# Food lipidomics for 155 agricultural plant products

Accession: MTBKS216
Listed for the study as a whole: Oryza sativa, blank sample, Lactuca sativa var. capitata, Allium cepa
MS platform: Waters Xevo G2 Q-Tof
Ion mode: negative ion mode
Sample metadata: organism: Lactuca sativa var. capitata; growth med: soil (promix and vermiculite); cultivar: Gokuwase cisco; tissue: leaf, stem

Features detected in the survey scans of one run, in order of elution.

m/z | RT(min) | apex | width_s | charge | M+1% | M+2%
199.805 | 7.67 | 3.1e2 | 3 | - | - | -
669.457 | 7.68 | 4.8e2 | 1 | - | - | -
1444.929 | 7.68 | 1.8e2 | 2 | - | - | -
693.460 | 7.69 | 6.1e2 | 3 | 1 | 70 | -
157.930 | 7.69 | 1.9e2 | 1 | - | - | -
939.531 | 7.69 | 1.9e2 | 2 | - | - | -
1448.981 | 7.69 | 1.7e2 | 2 | - | - | -
959.736 | 7.69 | 1.7e2 | 2 | - | - | -
255.816 | 7.69 | 1.5e2 | 1 | - | - | -
124.053 | 7.69 | 2.2e2 | 3 | - | - | -
219.844 | 7.69 | 2.2e2 | 2 | - | - | -
802.554 | 7.70 | 2.5e2 | 2 | - | - | -
691.440 | 7.70 | 2.4e2 | 5 | - | - | -
696.487 | 7.71 | 2.4e2 | 2 | - | - | -
320.717 | 7.71 | 1.5e2 | 2 | - | - | -
195.812 | 7.72 | 5.2e2 | 6 | - | - | -
696.466 | 7.72 | 4.5e2 | 3 | - | - | -
670.448 | 7.72 | 2.3e2 | 6 | - | - | -
148.052 | 7.72 | 1.8e2 | 1 | - | - | -
137.010 | 7.74 | 1.5e2 | 3 | - | - | -
142.879 | 7.74 | 4.0e2 | 3 | - | - | -
958.813 | 7.74 | 1.7e2 | 3 | - | - | -
139.008 | 7.74 | 1.6e2 | 1 | - | - | -
957.760 | 7.75 | 3.2e2 | 2 | - | - | -
219.845 | 7.75 | 2.2e2 | 2 | - | - | -
769.431 | 7.76 | 1.9e2 | 3 | - | - | -
938.520 | 7.76 | 2.6e2 | 4 | - | - | -
138.019 | 7.76 | 2.3e2 | 2 | - | - | -
1446.967 | 7.76 | 1.5e2 | 3 | - | - | -
1141.896 | 7.77 | 2.4e2 | 1 | - | - | -
976.818 | 7.77 | 3.5e2 | 2 | - | - | -
1142.842 | 7.77 | 2.5e2 | 1 | - | - | -
938.539 | 7.77 | 5.6e2 | 2 | - | - | -
937.523 | 7.78 | 6.0e2 | 1 | - | - | -
322.721 | 7.78 | 4.0e2 | 3 | - | - | -
563.568 | 7.78 | 3.1e2 | 4 | - | - | -
146.880 | 7.78 | 1.8e2 | 2 | - | - | -
975.816 | 7.78 | 3.4e2 | 4 | - | - | -
121.030 | 7.79 | 6.7e2 | 1 | - | - | -
1444.949 | 7.79 | 1.5e2 | 2 | - | - | -
661.643 | 7.79 | 1.4e2 | 4 | - | - | -
1022.818 | 7.79 | 2.0e2 | 3 | - | - | -
734.459 | 7.79 | 1.5e2 | 2 | - | - | -
195.807 | 7.80 | 4.0e2 | 2 | - | - | -
130.040 | 7.80 | 3.2e2 | 2 | - | - | -
952.509 | 7.80 | 1.8e2 | 1 | - | - | -
199.808 | 7.81 | 3.2e2 | 6 | - | - | -
1021.823 | 7.81 | 2.3e2 | 2 | - | - | -
146.966 | 7.81 | 1.8e2 | 3 | - | - | -
947.752 | 7.81 | 1.6e2 | 3 | - | - | -
226.901 | 7.81 | 1.6e2 | 5 | - | - | -
106.041 | 7.82 | 2.4e2 | 3 | - | - | -
535.552 | 7.82 | 5.8e2 | 6 | - | - | -
939.534 | 7.82 | 1.7e2 | 4 | - | - | -
197.809 | 7.83 | 6.2e2 | 3 | - | - | -
747.602 | 7.83 | 5.3e2 | 2 | - | - | -
536.548 | 7.83 | 4.1e2 | 4 | - | - | -
870.581 | 7.84 | 1.6e2 | 3 | - | - | -
947.736 | 7.85 | 2.2e2 | 2 | - | - | -
670.453 | 7.86 | 4.2e2 | 2 | - | - | -
320.712 | 7.86 | 2.1e2 | 3 | - | - | -
952.526 | 7.86 | 1.5e2 | 4 | - | - | -
136.049 | 7.87 | 1.6e2 | 3 | - | - | -
937.541 | 7.87 | 5.1e2 | 4 | 1 | 31 | -
669.452 | 7.87 | 4.4e2 | 7 | - | - | -
969.771 | 7.87 | 4.1e2 | 5 | - | - | -
187.941 | 7.87 | 2.8e2 | 4 | - | - | -
756.436 | 7.88 | 1.8e2 | 5 | - | - | -
148.053 | 7.89 | 1.4e2 | 2 | - | - | -
672.470 | 7.89 | 4.0e2 | 10 | - | - | -
160.842 | 7.89 | 1.7e2 | 6 | - | - | -
983.799 | 7.90 | 5.6e2 | 5 | - | - | -
657.610 | 7.91 | 3.0e2 | 1 | - | - | -
139.008 | 7.91 | 2.2e2 | 4 | - | - | -
130.040 | 7.92 | 2.9e2 | 2 | - | - | -
1117.894 | 7.92 | 4.4e2 | 5 | - | - | -
973.788 | 7.92 | 3.4e2 | 2 | - | - | -
1118.890 | 7.92 | 5.6e2 | 1 | - | - | -
694.452 | 7.92 | 2.8e2 | 5 | - | - | -
693.461 | 7.93 | 6.1e2 | 3 | - | - | -
142.882 | 7.93 | 2.8e2 | 5 | - | - | -
120.059 | 7.93 | 1.8e2 | 1 | - | - | -
123.056 | 7.93 | 3.2e2 | 1 | - | - | -
989.791 | 7.94 | 3.0e2 | 1 | - | - | -
199.806 | 7.94 | 3.5e2 | 3 | - | - | -
162.839 | 7.94 | 2.6e2 | 2 | - | - | -
952.519 | 7.94 | 2.0e2 | 2 | - | - | -
939.524 | 7.96 | 1.6e2 | 2 | - | - | -
1447.953 | 7.96 | 2.6e2 | 2 | - | - | -
670.450 | 7.96 | 2.6e2 | 2 | - | - | -
221.843 | 7.96 | 2.1e2 | 3 | - | - | -
697.474 | 7.96 | 1.7e2 | 3 | - | - | -
961.771 | 7.96 | 6.5e2 | 3 | 1 | 61 | -
870.626 | 7.96 | 2.4e2 | 3 | - | - | -
195.808 | 7.97 | 5.7e2 | 3 | - | - | -
187.939 | 7.97 | 2.0e2 | 2 | - | - | -
938.533 | 7.98 | 5.4e2 | 1 | - | - | -
963.760 | 7.98 | 4.5e2 | 2 | - | - | -
320.716 | 7.98 | 2.3e2 | 3 | - | - | -
106.041 | 7.98 | 1.8e2 | 3 | - | - | -
